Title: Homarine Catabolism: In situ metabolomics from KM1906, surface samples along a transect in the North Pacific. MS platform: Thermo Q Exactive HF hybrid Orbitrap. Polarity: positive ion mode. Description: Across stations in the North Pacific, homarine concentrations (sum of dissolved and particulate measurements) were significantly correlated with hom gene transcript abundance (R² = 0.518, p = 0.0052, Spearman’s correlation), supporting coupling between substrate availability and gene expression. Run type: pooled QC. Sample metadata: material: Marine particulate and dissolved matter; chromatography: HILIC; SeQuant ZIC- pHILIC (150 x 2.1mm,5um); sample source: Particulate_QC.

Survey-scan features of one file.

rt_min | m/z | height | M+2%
7.24 | 112.087 | 3.9e4 | -
7.24 | 164.136 | 3.8e4 | -
7.24 | 195.123 | 3.5e4 | -
7.24 | 227.183 | 3.5e4 | -
7.26 | 265.136 | 4.3e4 | -
7.26 | 144.138 | 3.9e4 | -
7.26 | 178.986 | 3.6e4 | -
7.26 | 251.223 | 3.0e4 | -
7.27 | 153.074 | 1.2e5 | -
7.27 | 126.895 | 6.1e4 | -
7.27 | 243.958 | 3.6e4 | -
7.27 | 123.056 | 3.3e4 | -
7.29 | 182.067 | 2.4e5 | -
7.29 | 116.071 | 5.6e4 | -
7.30 | 172.116 | 1.4e5 | -
7.30 | 180.052 | 7.1e4 | -
7.30 | 143.049 | 6.0e4 | -
7.32 | 354.051 | 2.1e5 | -
7.32 | 111.039 | 8.6e4 | -
7.32 | 95.086 | 5.7e4 | -
7.32 | 242.223 | 4.5e4 | -
7.33 | 216.095 | 5.3e4 | -
7.33 | 73.533 | 5.2e4 | -
7.33 | 204.965 | 5.2e4 | -
7.35 | 277.199 | 2.2e5 | -
7.35 | 213.123 | 9.7e4 | -
7.35 | 161.096 | 7.5e4 | -
7.35 | 97.040 | 4.7e4 | -
7.36 | 118.419 | 1.3e5 | -
7.36 | 165.988 | 1.0e5 | -
7.36 | 336.326 | 8.2e4 | -
7.36 | 392.288 | 5.9e4 | -
7.39 | 130.050 | 2.2e5 | -
7.39 | 119.992 | 1.0e5 | -
7.39 | 256.264 | 8.9e4 | -
7.39 | 95.049 | 7.5e4 | -
7.41 | 182.118 | 1.1e5 | -
7.42 | 91.055 | 1.1e5 | -
7.43 | 118.154 | 2.4e5 | -
7.43 | 118.020 | 2.0e5 | -
7.43 | 94.547 | 1.6e5 | -
7.45 | 182.153 | 1.9e5 | -
7.45 | 102.092 | 1.6e5 | -
7.45 | 100.025 | 1.4e5 | -
7.45 | 172.097 | 1.3e5 | -
7.45 | 102.055 | 9.1e4 | -
7.48 | 227.272 | 1.9e5 | -
7.48 | 182.165 | 1.4e5 | -
7.48 | 241.179 | 1.0e5 | -
7.51 | 142.069 | 2.4e5 | -
7.51 | 298.091 | 1.3e5 | -
7.51 | 140.068 | 1.2e5 | -
7.53 | 80.050 | 1.1e5 | -
7.54 | 177.143 | 1.5e5 | -
7.54 | 227.276 | 1.5e5 | -
7.54 | 62.073 | 9.4e4 | -
7.57 | 165.067 | 2.4e5 | -
7.57 | 87.092 | 2.4e5 | -
7.57 | 126.104 | 2.1e5 | -
7.57 | 118.182 | 1.7e5 | -
7.57 | 291.070 | 1.0e5 | -
7.59 | 605.744 | 1.0e5 | -
7.59 | 203.139 | 5.4e4 | -
7.60 | 508.792 | 9.2e4 | -
7.60 | 248.170 | 8.6e4 | -
7.62 | 183.077 | 2.1e5 | -
7.62 | 114.987 | 2.1e5 | -
7.62 | 141.114 | 1.4e5 | -
7.62 | 506.794 | 1.1e5 | -
7.62 | 424.264 | 7.8e4 | -
7.62 | 136.022 | 7.7e4 | -
7.62 | 368.425 | 5.3e4 | -
7.63 | 198.076 | 1.6e5 | -
7.63 | 241.155 | 1.1e5 | -
7.63 | 208.116 | 9.2e4 | -
7.63 | 310.890 | 8.2e4 | -
7.63 | 113.046 | 8.1e4 | -
7.63 | 95.049 | 7.1e4 | -
7.63 | 230.140 | 6.5e4 | -
7.66 | 312.888 | 9.0e4 | -
7.66 | 248.132 | 7.9e4 | -
7.66 | 135.102 | 6.5e4 | -
7.66 | 105.044 | 5.2e4 | -
7.68 | 184.956 | 2.4e5 | -
7.68 | 290.086 | 8.0e4 | -
7.68 | 95.050 | 6.5e4 | -
7.69 | 193.155 | 8.8e4 | -
7.69 | 354.099 | 7.4e4 | -
7.69 | 141.034 | 7.0e4 | -
7.69 | 135.030 | 6.8e4 | -
7.71 | 163.075 | 1.1e5 | -
7.71 | 226.984 | 8.2e4 | -
7.71 | 138.043 | 8.0e4 | -
7.71 | 242.880 | 7.5e4 | -
7.71 | 395.759 | 6.6e4 | -
7.71 | 98.091 | 5.7e4 | -
7.71 | 178.073 | 4.5e4 | -
7.71 | 299.884 | 4.1e4 | -
7.72 | 314.146 | 1.4e5 | -
7.72 | 107.071 | 5.8e4 | -
7.72 | 101.071 | 3.3e4 | -
7.74 | 102.128 | 1.1e5 | -
7.74 | 176.092 | 1.0e5 | -
7.74 | 213.124 | 5.1e4 | -
7.74 | 234.185 | 4.5e4 | -
7.74 | 117.049 | 3.8e4 | -
7.74 | 388.212 | 3.6e4 | -
7.74 | 260.113 | 3.3e4 | -
7.74 | 310.140 | 3.0e4 | -
7.75 | 283.907 | 1.5e5 | -
7.75 | 243.958 | 8.7e4 | -
7.75 | 197.040 | 5.4e4 | -
7.75 | 98.091 | 5.2e4 | -
7.75 | 332.186 | 3.0e4 | -
7.77 | 270.092 | 9.8e4 | -
7.77 | 240.882 | 4.5e4 | -
7.77 | 314.886 | 3.4e4 | -
7.79 | 96.056 | 5.9e4 | -
7.79 | 136.062 | 5.5e4 | -
7.80 | 166.046 | 2.1e5 | -
7.80 | 116.985 | 1.8e5 | -
7.80 | 112.062 | 1.6e5 | -
7.80 | 317.135 | 1.1e5 | -
7.80 | 156.138 | 1.0e5 | -
7.80 | 69.045 | 7.6e4 | -
7.80 | 222.134 | 7.3e4 | -
7.80 | 64.017 | 5.0e4 | -
7.80 | 106.053 | 4.6e4 | -
7.80 | 159.092 | 3.2e4 | -
7.80 | 680.481 | 3.0e4 | -
7.82 | 244.878 | 6.1e4 | -
7.82 | 315.833 | 4.2e4 | -
7.82 | 105.045 | 4.2e4 | -
7.83 | 138.137 | 9.9e4 | -
7.83 | 89.072 | 5.4e4 | -
7.83 | 193.021 | 5.3e4 | -
7.83 | 146.081 | 3.6e4 | -
7.83 | 182.024 | 3.3e4 | -
7.83 | 84.081 | 3.1e4 | -
7.85 | 93.138 | 1.2e5 | -
7.85 | 74.061 | 5.2e4 | -
7.85 | 298.806 | 3.5e4 | -
7.85 | 185.173 | 3.1e4 | -
7.85 | 127.087 | 3.1e4 | -
7.85 | 137.130 | 3.1e4 | -
7.86 | 285.905 | 9.8e4 | -
7.86 | 98.097 | 8.8e4 | -
7.86 | 140.038 | 7.1e4 | -
7.86 | 105.045 | 4.9e4 | -
7.86 | 212.128 | 4.7e4 | -
7.86 | 144.077 | 3.7e4 | -
7.86 | 339.833 | 3.6e4 | -
7.86 | 184.133 | 3.4e4 | -
7.86 | 242.106 | 3.0e4 | -
7.88 | 172.116 | 1.3e5 | -
7.88 | 281.909 | 8.7e4 | -
7.88 | 191.111 | 6.3e4 | -
7.88 | 431.385 | 5.6e4 | -
7.88 | 369.135 | 3.4e4 | -
7.88 | 136.076 | 3.0e4 | -
7.89 | 100.113 | 1.2e5 | -
7.89 | 67.042 | 4.1e4 | -
7.89 | 188.128 | 3.8e4 | -
7.89 | 436.342 | 3.7e4 | -
7.89 | 313.983 | 3.6e4 | -
7.89 | 99.092 | 3.5e4 | -
7.89 | 109.076 | 3.1e4 | -
7.91 | 245.121 | 4.1e4 | -
7.91 | 92.132 | 3.9e4 | -
7.91 | 284.908 | 3.1e4 | -
7.92 | 152.071 | 1.5e5 | -
7.92 | 159.149 | 5.5e4 | -
7.92 | 105.045 | 5.1e4 | -
7.92 | 216.095 | 4.1e4 | -
7.94 | 218.139 | 7.1e4 | -
7.95 | 181.031 | 6.5e4 | -
7.95 | 200.934 | 6.4e4 | -
7.95 | 103.087 | 4.0e4 | -
7.95 | 167.047 | 3.1e4 | -
7.95 | 425.267 | 3.0e4 | -
7.97 | 159.030 | 4.7e4 | -
7.97 | 189.123 | 3.7e4 | -
8.00 | 125.045 | 4.0e4 | -
8.00 | 185.957 | 3.9e4 | -
8.01 | 81.045 | 1.0e5 | -
8.01 | 208.127 | 6.3e4 | -
8.01 | 110.072 | 4.6e4 | -
8.01 | 227.271 | 4.0e4 | -
8.01 | 199.038 | 3.7e4 | -
8.01 | 171.084 | 3.5e4 | -
8.01 | 399.109 | 3.3e4 | -
8.01 | 313.176 | 3.0e4 | -
8.03 | 116.107 | 2.3e5 | -
8.03 | 142.052 | 8.7e4 | -
8.03 | 272.970 | 8.5e4 | -
8.03 | 98.985 | 7.2e4 | -
8.03 | 353.936 | 6.2e4 | -
8.03 | 95.050 | 5.9e4 | -
8.03 | 105.045 | 4.6e4 | -
8.03 | 155.011 | 4.3e4 | -
8.03 | 227.267 | 4.2e4 | -
8.03 | 160.023 | 3.9e4 | -
8.03 | 313.983 | 3.2e4 | -
8.03 | 93.058 | 2.9e4 | -
8.04 | 94.546 | 1.6e5 | -
8.04 | 312.041 | 1.1e5 | -
8.04 | 202.967 | 1.0e5 | -
8.04 | 204.965 | 9.3e4 | -
8.04 | 229.978 | 8.7e4 | -
8.04 | 146.980 | 7.2e4 | -
8.04 | 318.112 | 5.3e4 | -
8.04 | 172.133 | 4.4e4 | -
8.04 | 151.097 | 3.7e4 | -
8.04 | 171.138 | 3.4e4 | -
8.04 | 137.635 | 3.1e4 | -
8.06 | 100.025 | 1.4e5 | -
8.06 | 205.090 | 1.1e5 | -
8.06 | 208.100 | 6.6e4 | -
8.06 | 84.045 | 5.2e4 | -
8.06 | 187.126 | 2.9e4 | -
8.07 | 115.095 | 6.0e4 | -
8.07 | 174.124 | 4.8e4 | -
8.07 | 125.091 | 4.5e4 | -
8.07 | 227.212 | 4.0e4 | -
8.07 | 355.935 | 3.9e4 | -
8.07 | 105.045 | 3.7e4 | -
8.07 | 227.201 | 3.3e4 | -
8.09 | 188.038 | 1.0e5 | -
8.09 | 151.035 | 3.9e4 | -
8.10 | 142.080 | 6.7e4 | -
8.10 | 159.076 | 4.6e4 | -
8.10 | 185.957 | 3.6e4 | -
8.10 | 315.301 | 3.6e4 | -
8.10 | 110.060 | 3.2e4 | -
8.10 | 102.022 | 3.2e4 | -
8.12 | 186.113 | 1.4e5 | -
8.12 | 165.071 | 7.2e4 | -
8.12 | 184.181 | 6.5e4 | -
8.12 | 371.327 | 3.4e4 | -
8.12 | 187.108 | 3.2e4 | -
8.12 | 248.991 | 3.1e4 | -
8.13 | 82.014 | 2.4e5 | -
8.13 | 84.012 | 5.4e4 | -
8.13 | 139.052 | 5.1e4 | -
8.13 | 227.183 | 3.5e4 | -
8.13 | 185.173 | 3.0e4 | -
8.15 | 225.079 | 1.0e5 | -
8.15 | 140.038 | 7.9e4 | -
8.15 | 73.066 | 3.2e4 | -
8.16 | 94.546 | 1.7e5 | -
8.16 | 122.007 | 5.2e4 | -
8.16 | 95.069 | 3.5e4 | -
8.19 | 98.091 | 4.9e4 | -
8.19 | 187.144 | 3.1e4 | -
8.21 | 182.067 | 2.3e5 | -
8.21 | 95.050 | 6.8e4 | -
8.21 | 184.108 | 4.5e4 | -
8.22 | 382.130 | 7.0e4 | -
8.22 | 177.132 | 5.7e4 | -
8.22 | 266.075 | 4.4e4 | -
8.22 | 340.268 | 4.2e4 | -
8.22 | 284.295 | 3.4e4 | -
8.24 | 196.108 | 4.6e4 | -
8.25 | 228.196 | 2.1e5 | -
8.25 | 217.089 | 5.3e4 | -
8.25 | 301.140 | 4.2e4 | -
8.25 | 100.040 | 4.0e4 | -
8.25 | 180.088 | 3.4e4 | -
8.25 | 171.049 | 3.0e4 | -
8.27 | 114.111 | 8.6e4 | -
8.27 | 144.066 | 3.6e4 | -
8.28 | 186.076 | 5.6e4 | -
8.28 | 313.176 | 3.4e4 | -
8.28 | 200.165 | 2.9e4 | -
8.30 | 245.096 | 1.4e5 | -
8.30 | 218.114 | 3.9e4 | -
8.30 | 90.526 | 3.6e4 | -
8.30 | 227.175 | 3.5e4 | -
8.30 | 125.045 | 3.5e4 | -
8.31 | 204.087 | 1.2e5 | -
8.31 | 167.154 | 1.0e5 | -
8.31 | 180.045 | 6.3e4 | -
8.31 | 142.080 | 6.0e4 | -
8.31 | 123.021 | 4.0e4 | -
8.31 | 139.988 | 3.9e4 | -
8.31 | 186.028 | 3.0e4 | -
8.33 | 97.077 | 2.3e5 | -
8.33 | 105.074 | 1.1e5 | -
8.33 | 210.088 | 4.4e4 | -
8.33 | 106.053 | 3.9e4 | -
8.33 | 227.183 | 3.6e4 | -
8.33 | 243.207 | 3.1e4 | -
8.34 | 223.096 | 1.1e5 | -
8.34 | 220.133 | 7.9e4 | -
8.34 | 95.050 | 7.6e4 | -
8.34 | 222.097 | 7.3e4 | -
8.34 | 191.103 | 4.9e4 | -
8.34 | 294.206 | 4.9e4 | -
8.34 | 844.917 | 4.0e4 | -
8.34 | 395.143 | 3.7e4 | -
8.34 | 384.403 | 3.4e4 | -
8.34 | 328.160 | 3.4e4 | -
8.34 | 846.915 | 3.2e4 | -
8.34 | 209.092 | 3.1e4 | -
8.34 | 102.022 | 3.0e4 | -
8.36 | 198.930 | 6.7e4 | -
8.36 | 256.166 | 3.4e4 | -
8.36 | 200.043 | 3.1e4 | -
8.37 | 165.114 | 1.4e5 | -
8.37 | 97.040 | 6.9e4 | -
8.37 | 229.199 | 3.8e4 | -
8.37 | 438.379 | 3.4e4 | -
8.37 | 216.941 | 3.2e4 | -
8.39 | 174.113 | 2.4e5 | -
8.39 | 159.065 | 8.6e4 | -
8.39 | 144.138 | 4.2e4 | -
8.39 | 85.051 | 3.7e4 | -
8.40 | 94.546 | 1.7e5 | -
8.40 | 198.113 | 6.7e4 | -
8.42 | 95.049 | 9.6e4 | -
8.42 | 161.014 | 6.4e4 | -
8.42 | 241.030 | 6.1e4 | -
8.42 | 142.123 | 5.4e4 | -
8.42 | 190.012 | 4.8e4 | -
8.42 | 199.181 | 4.7e4 | -
8.42 | 228.232 | 4.6e4 | -
8.42 | 77.039 | 4.1e4 | -
8.42 | 99.980 | 3.6e4 | -
8.43 | 124.100 | 1.5e5 | -
8.43 | 177.055 | 1.2e5 | -
8.43 | 419.316 | 4.9e4 | -
8.45 | 259.148 | 1.4e5 | -
8.45 | 154.061 | 1.1e5 | -
8.45 | 125.130 | 8.8e4 | -
8.45 | 98.072 | 6.8e4 | -
8.45 | 124.006 | 5.2e4 | -
8.45 | 166.050 | 4.7e4 | -
8.45 | 105.034 | 3.7e4 | -
8.46 | 167.068 | 1.3e5 | -
8.46 | 325.088 | 1.1e5 | -
8.46 | 303.106 | 9.5e4 | -
8.46 | 328.086 | 9.2e4 | -
8.46 | 95.086 | 6.0e4 | -
8.46 | 104.107 | 5.1e4 | -
8.46 | 174.994 | 4.7e4 | -
8.48 | 94.546 | 2.1e5 | -
8.48 | 336.326 | 1.2e5 | -
8.48 | 256.264 | 1.0e5 | -
8.48 | 225.146 | 9.0e4 | -
8.48 | 170.065 | 8.8e4 | -
8.48 | 112.076 | 8.6e4 | -
8.48 | 163.110 | 8.6e4 | -
8.48 | 185.076 | 8.6e4 | -
8.48 | 492.324 | 7.8e4 | -
8.48 | 368.098 | 5.4e4 | -
8.48 | 181.127 | 4.3e4 | -
8.48 | 184.108 | 3.7e4 | -
8.49 | 156.052 | 2.4e5 | -
8.49 | 223.977 | 2.0e5 | -
8.49 | 110.035 | 2.0e5 | -
8.49 | 306.104 | 9.1e4 | -
8.49 | 198.080 | 8.8e4 | -
8.49 | 156.038 | 7.4e4 | -
8.49 | 156.102 | 4.9e4 | -
8.49 | 186.060 | 4.1e4 | -
8.49 | 134.046 | 3.8e4 | -
8.51 | 149.100 | 2.2e5 | -
8.51 | 343.296 | 8.1e4 | -
8.51 | 206.139 | 7.4e4 | -
8.51 | 237.146 | 6.4e4 | -
8.51 | 195.088 | 6.1e4 | -
8.51 | 241.003 | 4.9e4 | -
8.52 | 182.078 | 1.5e5 | -
8.52 | 798.969 | 1.0e5 | -
8.52 | 228.080 | 8.7e4 | -
8.52 | 113.033 | 7.4e4 | -
8.52 | 132.077 | 5.8e4 | -
8.52 | 271.274 | 4.2e4 | -
8.54 | 292.014 | 2.2e5 | -
8.54 | 340.123 | 2.0e5 | -
8.54 | 239.957 | 1.6e5 | -
8.54 | 802.964 | 1.3e5 | -
8.54 | 800.967 | 1.2e5 | -
8.54 | 62.019 | 7.2e4 | -
8.54 | 227.261 | 5.9e4 | -
8.54 | 339.127 | 5.4e4 | -
8.54 | 806.958 | 5.1e4 | -
8.54 | 187.144 | 4.5e4 | -
8.55 | 153.041 | 1.9e5 | -
8.55 | 313.143 | 1.3e5 | -
8.55 | 237.959 | 1.0e5 | -
8.55 | 227.265 | 9.9e4 | -
8.55 | 287.150 | 8.9e4 | -
8.55 | 179.085 | 7.2e4 | -
8.55 | 251.985 | 7.0e4 | -
8.55 | 113.000 | 6.6e4 | -
8.55 | 217.107 | 6.4e4 | -
8.55 | 170.027 | 6.3e4 | -
8.55 | 190.050 | 6.3e4 | -
8.55 | 241.954 | 5.7e4 | -
